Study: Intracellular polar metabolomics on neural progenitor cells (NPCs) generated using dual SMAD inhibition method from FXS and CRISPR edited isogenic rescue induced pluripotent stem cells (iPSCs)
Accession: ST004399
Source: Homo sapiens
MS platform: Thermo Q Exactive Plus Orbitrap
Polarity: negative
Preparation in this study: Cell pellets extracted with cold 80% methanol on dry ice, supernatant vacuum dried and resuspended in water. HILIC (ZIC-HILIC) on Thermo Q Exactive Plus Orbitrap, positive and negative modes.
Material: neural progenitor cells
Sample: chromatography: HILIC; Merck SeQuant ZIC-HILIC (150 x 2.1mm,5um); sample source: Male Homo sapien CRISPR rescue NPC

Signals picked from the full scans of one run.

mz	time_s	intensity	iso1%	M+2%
180.066	884	6.4e4	-	-
133.051	887	5.6e5	-	-
146.035	887	2.4e5	-	-
76.003	887	8.1e4	-	-
150.055	887	6.9e4	-	-
153.030	887	6.8e4	-	-
74.992	889	1.7e5	-	-
203.093	889	1.0e5	-	-
177.041	889	9.7e4	-	-
162.030	889	9.4e4	-	-
165.077	889	8.5e4	-	-
154.061	889	7.8e4	-	-
117.045	889	7.3e4	-	-
84.019	889	7.1e4	-	-
189.041	889	6.8e4	-	-
115.014	889	6.6e4	-	-
217.073	890	7.2e4	-	-
157.030	890	6.6e4	-	-
132.041	890	6.5e4	-	-
167.034	890	6.3e4	-	-
176.082	892	6.9e4	-	-
474.844	892	6.6e4	37	-
164.950	893	7.6e4	-	-
157.013	893	6.3e4	-	-
131.044	894	9.8e4	-	-
173.008	894	7.8e4	-	-
122.060	896	9.5e4	-	-
179.034	896	6.6e4	-	-
152.071	897	7.0e4	-	-
158.035	899	1.1e5	-	-
134.052	899	9.6e4	-	-
106.980	899	6.7e4	-	-
217.073	899	6.5e4	-	-
189.041	899	6.3e4	-	-
133.051	900	5.1e5	-	-
107.024	900	5.0e5	-	-
123.019	900	2.2e5	-	-
94.003	900	1.9e5	-	-
137.046	900	1.3e5	-	-
104.024	900	1.2e5	-	-
